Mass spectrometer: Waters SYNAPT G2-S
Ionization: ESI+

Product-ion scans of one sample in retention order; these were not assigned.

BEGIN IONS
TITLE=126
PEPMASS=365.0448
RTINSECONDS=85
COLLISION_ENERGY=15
349.062 58
347.031 48
340.911 42
339.680 40
332.111 52
327.954 46
322.091 42
321.063 37
318.941 35
307.837 40
299.949 33
252.828 48
217.984 35
209.985 48
208.989 58
204.980 44
203.015 37
194.994 83
193.955 37
189.047 38
189.037 65
168.985 37
168.082 42
166.941 33
161.938 38
156.081 100
154.978 54
153.064 38
151.975 54
150.055 75
137.021 62
134.059 54
132.079 40
122.986 37
122.025 37
116.994 63
END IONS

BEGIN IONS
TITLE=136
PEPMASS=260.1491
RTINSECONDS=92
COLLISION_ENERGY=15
260.153 19
260.148 36
244.041 15
243.089 20
237.096 13
236.933 14
218.952 22
215.058 30
210.091 15
200.920 18
190.094 17
182.910 14
178.983 20
177.948 20
173.961 28
169.051 21
156.013 14
152.102 22
151.957 12
148.078 17
145.076 25
142.896 25
136.078 13
132.901 28
130.063 16
130.049 20
129.901 17
129.078 16
123.961 23
117.018 20
116.924 25
115.968 18
114.066 100
113.938 18
113.059 26
106.979 21
END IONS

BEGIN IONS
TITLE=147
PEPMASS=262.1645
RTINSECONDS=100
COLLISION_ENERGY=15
262.166 100
244.118 21
219.079 22
206.953 39
206.004 19
205.000 24
203.088 21
201.106 19
201.062 20
191.985 23
191.077 26
191.045 23
190.046 20
187.086 23
185.014 19
174.080 45
173.105 24
171.003 19
160.074 24
158.064 23
151.006 18
150.057 21
147.091 30
144.103 56
144.084 30
135.955 20
134.893 21
134.060 21
133.035 27
121.992 19
114.053 24
113.017 21
112.923 19
111.003 30
110.974 28
107.975 23
END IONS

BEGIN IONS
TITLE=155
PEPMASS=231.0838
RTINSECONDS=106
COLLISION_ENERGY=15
231.084 100
213.033 25
201.064 25
188.075 71
187.094 29
184.095 31
177.098 22
176.073 25
175.088 28
174.060 37
174.053 36
172.116 27
165.001 25
161.061 21
161.007 33
160.097 23
158.083 30
153.014 35
152.051 23
150.057 24
150.052 22
147.080 35
143.073 35
142.051 28
141.020 35
138.034 24
137.001 36
134.893 36
132.081 25
132.065 41
131.061 44
121.052 25
119.984 22
119.965 28
114.067 23
102.058 21
END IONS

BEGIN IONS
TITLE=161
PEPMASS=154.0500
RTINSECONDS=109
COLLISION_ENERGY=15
154.048 100
148.037 26
142.061 23
140.030 16
140.014 13
139.072 13
138.026 26
137.999 16
137.060 19
136.827 11
135.031 69
131.052 12
130.065 76
115.054 19
114.964 21
110.071 23
110.058 16
110.005 12
103.054 13
END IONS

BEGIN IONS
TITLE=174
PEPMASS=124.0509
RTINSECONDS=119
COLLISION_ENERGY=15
124.048 100
122.077 100
END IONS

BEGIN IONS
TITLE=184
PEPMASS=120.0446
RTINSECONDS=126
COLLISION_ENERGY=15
103.051 100
END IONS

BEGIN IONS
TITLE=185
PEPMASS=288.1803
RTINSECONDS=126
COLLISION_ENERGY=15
274.067 55
270.115 66
261.162 45
232.098 54
231.105 42
228.098 41
225.103 85
219.979 55
216.176 43
213.079 75
205.006 42
203.037 56
202.086 54
201.052 52
192.101 55
192.066 61
188.106 78
187.094 54
185.107 58
184.076 56
183.090 72
182.098 50
173.009 55
165.077 49
163.057 59
162.091 47
159.094 43
147.120 46
142.048 45
134.057 45
132.080 79
130.086 81
128.063 100
128.015 66
118.064 53
113.967 41
END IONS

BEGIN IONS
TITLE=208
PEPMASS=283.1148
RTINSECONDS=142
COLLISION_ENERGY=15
283.114 100
252.115 21
243.103 20
238.079 25
226.062 27
224.086 18
223.971 28
223.096 22
222.955 18
222.184 19
209.071 19
203.989 19
196.075 24
183.034 22
182.075 18
173.027 29
167.104 19
167.038 43
165.122 18
165.069 24
164.106 21
160.075 18
149.075 23
143.018 22
141.073 25
140.107 26
139.991 20
137.062 18
132.997 22
130.068 28
129.069 24
128.064 28
122.096 26
120.043 25
115.054 17
110.991 20
END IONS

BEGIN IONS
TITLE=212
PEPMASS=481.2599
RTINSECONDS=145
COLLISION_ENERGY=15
481.260 100
END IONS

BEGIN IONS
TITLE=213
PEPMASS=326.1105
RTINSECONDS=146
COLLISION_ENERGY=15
326.108 87
319.820 46
308.116 34
307.155 70
281.091 46
248.983 46
232.987 38
227.884 36
226.041 34
221.012 48
213.022 42
209.871 43
207.059 74
205.102 38
202.021 37
199.044 32
195.078 50
190.925 44
175.100 35
173.171 33
163.072 37
155.028 36
153.103 42
153.060 73
151.977 34
151.088 38
147.044 60
136.043 39
135.081 50
133.064 32
127.050 34
119.088 100
114.956 41
109.061 33
107.086 36
105.071 36
END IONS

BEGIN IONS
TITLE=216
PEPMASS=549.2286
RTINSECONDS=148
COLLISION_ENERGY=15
549.226 100
449.012 40
447.058 43
376.144 28
375.216 45
374.087 44
373.123 27
373.087 52
357.129 22
343.993 24
338.206 29
338.081 22
317.055 27
311.104 25
301.004 21
285.012 27
284.116 23
283.115 26
269.136 27
263.999 25
242.997 36
236.093 21
219.068 28
212.109 23
202.100 21
201.050 21
188.072 23
180.099 28
173.977 24
169.080 34
152.068 28
148.051 28
144.044 31
141.999 24
129.057 21
112.091 24
END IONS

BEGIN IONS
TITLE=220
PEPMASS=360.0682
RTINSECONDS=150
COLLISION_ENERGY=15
334.357 35
323.124 30
318.123 35
293.997 58
268.013 31
256.106 34
231.076 46
225.063 33
217.109 39
217.085 29
216.980 28
215.959 32
205.081 38
197.106 28
195.013 34
189.047 32
186.074 44
185.069 48
183.079 34
183.047 28
183.016 31
170.057 28
167.061 100
166.094 52
166.052 32
166.041 33
166.035 43
157.054 31
157.026 39
155.998 28
153.039 31
141.054 30
137.031 29
137.026 37
128.007 51
123.026 34
END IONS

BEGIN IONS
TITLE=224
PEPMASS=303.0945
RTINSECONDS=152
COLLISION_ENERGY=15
303.098 83
300.174 50
286.066 35
276.168 43
275.063 46
259.079 30
258.074 39
247.094 36
243.118 37
230.055 30
225.050 44
221.078 45
211.773 44
203.070 100
192.790 40
188.041 38
184.007 72
182.093 43
181.101 54
176.067 30
173.999 42
172.074 40
171.212 39
170.800 39
160.012 31
152.059 35
147.998 32
139.170 41
138.066 29
132.857 36
132.054 32
117.040 37
113.010 30
105.069 29
102.970 37
101.042 29
END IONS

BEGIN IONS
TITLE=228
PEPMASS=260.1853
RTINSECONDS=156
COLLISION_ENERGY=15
245.903 38
243.113 38
242.120 45
241.075 41
220.090 39
217.126 43
216.104 47
201.091 88
200.093 41
191.032 38
190.088 53
190.064 41
189.972 49
184.900 41
181.058 38
178.083 42
173.029 100
171.077 32
167.915 43
165.091 45
162.974 91
162.093 64
162.055 43
160.076 59
158.882 35
149.108 50
149.028 38
147.012 47
145.968 35
144.099 32
141.044 41
133.034 41
129.914 41
122.062 54
119.017 34
102.036 46
END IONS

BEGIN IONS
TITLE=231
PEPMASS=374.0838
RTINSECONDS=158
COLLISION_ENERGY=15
357.669 44
312.137 67
309.096 53
282.127 42
274.016 52
267.219 49
259.136 60
253.015 82
246.100 41
246.093 72
244.057 58
243.085 79
241.069 42
233.151 57
219.060 66
218.086 64
216.028 45
211.005 55
205.104 42
203.072 62
202.068 43
201.053 49
197.050 100
196.073 47
185.006 56
176.105 44
176.070 45
173.092 58
169.074 44
155.087 47
153.072 45
151.004 42
139.005 44
126.020 56
117.074 45
112.988 70
END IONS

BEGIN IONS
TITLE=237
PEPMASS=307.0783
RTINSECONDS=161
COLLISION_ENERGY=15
288.089 3
266.121 2
264.102 2
226.969 6
199.023 2
185.060 2
165.993 3
165.023 8
165.018 2
164.012 10
163.007 82
153.020 2
150.093 2
150.017 3
148.988 2
148.983 2
148.018 3
147.984 100
147.013 42
145.069 2
140.912 2
137.057 2
128.054 3
119.086 3
END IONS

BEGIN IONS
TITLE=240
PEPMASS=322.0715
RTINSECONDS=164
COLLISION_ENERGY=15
278.184 36
262.069 58
260.130 27
241.935 27
241.928 30
240.961 49
235.095 42
226.125 32
217.078 30
213.086 33
204.010 96
201.101 27
197.078 29
193.016 26
188.086 26
177.979 44
176.073 52
174.092 61
166.068 27
165.074 36
165.038 26
164.072 100
163.952 24
162.986 25
161.991 51
161.985 29
160.992 29
153.028 28
149.110 24
149.095 27
147.984 40
147.041 33
144.958 28
141.074 24
136.074 49
120.971 28
END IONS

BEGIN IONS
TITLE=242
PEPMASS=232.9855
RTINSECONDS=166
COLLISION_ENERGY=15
230.919 48
228.827 60
225.099 78
193.081 45
186.039 74
181.927 47
178.054 90
170.021 60
168.155 40
162.893 51
162.045 51
162.031 79
161.987 40
153.882 51
153.029 89
146.027 70
144.076 47
141.938 48
138.034 47
137.116 67
137.005 40
136.995 48
133.908 44
132.903 89
132.087 44
131.086 48
128.870 89
128.064 77
126.932 56
123.041 44
119.089 48
117.068 100
116.131 48
113.863 64
110.982 44
105.071 39
END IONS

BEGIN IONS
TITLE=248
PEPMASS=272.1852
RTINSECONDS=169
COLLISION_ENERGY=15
272.188 100
257.253 20
246.895 19
243.819 33
242.849 20
229.136 23
226.087 18
216.068 18
214.119 19
213.112 40
203.022 41
200.084 21
198.952 21
195.224 24
191.983 26
188.174 20
187.077 39
183.080 26
181.019 24
177.996 18
173.112 29
172.099 24
170.098 18
170.075 50
165.163 20
153.156 19
141.071 27
134.944 19
134.138 20
133.096 23
128.870 22
125.136 19
125.019 29
119.050 22
112.948 32
106.998 24
END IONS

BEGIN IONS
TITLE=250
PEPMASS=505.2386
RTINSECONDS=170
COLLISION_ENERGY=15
505.238 100
467.139 4
465.127 4
447.077 4
423.042 3
385.448 4
358.194 6
355.022 3
331.176 4
329.194 3
329.071 4
328.155 5
317.081 8
300.021 4
297.145 3
294.138 3
280.873 4
265.120 3
259.027 3
243.110 4
235.029 8
205.998 4
193.020 3
188.038 3
186.049 4
185.990 4
185.040 10
182.111 3
176.964 10
158.998 3
158.901 3
157.092 4
155.088 3
147.984 4
120.042 3
105.071 3
END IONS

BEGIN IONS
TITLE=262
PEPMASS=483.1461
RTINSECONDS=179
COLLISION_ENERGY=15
483.149 24
468.097 20
465.278 23
456.107 23
416.042 22
406.121 31
381.984 24
365.105 24
349.107 36
311.087 33
309.172 22
309.162 51
309.111 56
308.121 44
307.151 23
307.116 100
296.041 20
295.008 33
293.090 35
292.191 21
276.007 25
272.056 23
265.183 32
261.045 24
253.082 53
246.117 20
243.150 19
222.044 31
218.176 26
217.083 21
193.083 21
182.024 24
171.041 24
137.059 21
127.916 21
110.035 31
END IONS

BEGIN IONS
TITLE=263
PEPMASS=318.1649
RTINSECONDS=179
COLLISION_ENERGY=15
310.041 62
276.065 64
270.185 32
261.059 53
252.060 69
252.050 41
249.054 47
247.085 36
246.021 45
243.089 39
235.942 36
231.033 54
225.089 46
219.009 39
214.084 91
211.112 39
205.080 32
203.040 64
201.971 45
194.926 46
193.046 36
191.991 43
186.064 54
186.060 50
185.998 41
170.115 41
159.092 100
158.986 72
158.970 42
153.068 35
150.914 39
150.087 34
133.915 50
132.080 34
128.060 54
108.032 31
END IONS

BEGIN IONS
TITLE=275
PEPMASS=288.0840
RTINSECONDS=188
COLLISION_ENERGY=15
249.992 55
247.068 52
241.844 74
233.127 46
230.993 52
223.120 41
215.122 100
214.075 99
213.105 43
211.881 59
207.985 42
207.071 46
190.978 43
188.044 48
185.875 65
185.021 41
166.026 39
163.072 78
163.005 52
162.990 57
161.995 58
159.092 41
159.031 54
158.070 43
157.077 46
154.008 77
152.986 61
149.996 51
145.995 49
133.104 39
132.907 45
129.069 70
117.071 45
105.071 54
105.067 47
101.040 51
END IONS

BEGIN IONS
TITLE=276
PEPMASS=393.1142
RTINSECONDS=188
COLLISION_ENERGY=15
378.150 11
377.070 12
375.209 15
314.922 13
291.039 11
270.793 11
269.113 12
257.114 11
256.060 12
253.990 18
244.302 18
236.118 15
236.080 15
233.075 12
233.033 16
228.079 16
219.088 19
218.116 12
218.083 13
218.052 19
217.084 12
217.046 100
216.110 11
206.045 12
203.110 22
201.093 14
190.121 11
183.119 11
178.089 16
171.080 28
171.028 19
165.054 12
155.084 19
153.067 11
143.088 15
138.105 17
END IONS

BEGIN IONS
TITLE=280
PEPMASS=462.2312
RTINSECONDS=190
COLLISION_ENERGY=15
462.231 100
451.680 13
371.924 11
347.295 10
336.756 12
323.075 12
288.095 9
288.055 13
287.809 14
287.727 8
287.126 26
287.102 10
287.092 21
287.051 90
287.020 8
286.200 35
281.098 10
267.091 9
266.045 14
263.097 8
251.020 10
241.127 9
234.011 10
227.128 10
224.951 9
215.107 9
206.779 9
189.023 13
182.093 9
180.091 10
147.981 9
141.016 8
136.122 8
135.122 10
127.989 8
103.036 11
END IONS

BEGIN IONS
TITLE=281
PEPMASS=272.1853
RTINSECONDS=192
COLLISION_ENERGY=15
258.114 9
257.056 12
239.183 14
215.982 10
212.986 10
212.878 9
212.189 9
212.033 10
207.080 12
206.827 9
204.024 11
198.930 9
198.025 8
194.979 12
194.974 12
192.056 10
191.986 58
190.979 8
185.080 13
176.963 100
166.980 8
159.080 14
156.892 8
149.907 13
148.975 9
148.970 8
146.870 9
146.005 14
140.068 9
137.029 10
134.895 10
133.064 19
131.085 8
123.081 8
110.976 12
105.071 16
END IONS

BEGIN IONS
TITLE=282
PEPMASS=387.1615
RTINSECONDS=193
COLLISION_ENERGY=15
359.001 29
356.162 21
348.956 25
315.161 24
312.843 25
309.130 31
304.900 23
304.125 32
298.114 33
263.084 29
263.003 44
257.047 37
253.134 23
244.034 23
244.010 25
233.067 39
231.095 21
225.052 22
222.048 51
218.027 35
211.130 100
198.095 24
197.044 27
193.943 23
191.069 21
185.074 24
183.999 24
177.023 32
174.980 33
167.110 44
167.060 31
165.005 35
162.998 38
140.002 33
133.100 33
128.058 29
END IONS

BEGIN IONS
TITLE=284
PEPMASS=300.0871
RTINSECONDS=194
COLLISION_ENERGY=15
300.083 69
284.334 56
277.024 60
269.183 76
266.867 98
265.860 50
260.016 65
257.919 53
243.123 53
231.994 55
230.080 56
212.088 60
211.093 55
210.787 53
208.887 50
207.037 56
204.076 53
201.997 50
198.056 71
198.021 83
195.090 56
190.085 52
187.993 68
186.002 100
169.987 52
165.896 50
162.069 63
158.070 52
146.058 58
133.980 85
132.042 82
128.061 80
123.949 79
104.039 56
103.054 77
100.934 77
END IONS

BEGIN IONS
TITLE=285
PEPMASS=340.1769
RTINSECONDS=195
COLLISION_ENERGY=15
303.200 82
290.821 51
288.103 67
287.031 58
286.106 45
282.814 82
261.011 47
259.085 71
256.062 44
255.070 47
245.154 89
230.080 44
229.959 44
224.053 47
219.118 56
218.042 56
214.980 100
210.078 71
197.060 51
190.981 49
178.056 60
177.057 44
176.998 42
175.120 49
171.022 84
167.122 42
165.102 44
157.099 60
152.062 42
149.949 64
148.006 49
147.063 42
147.002 47
133.102 47
123.047 76
120.078 48
END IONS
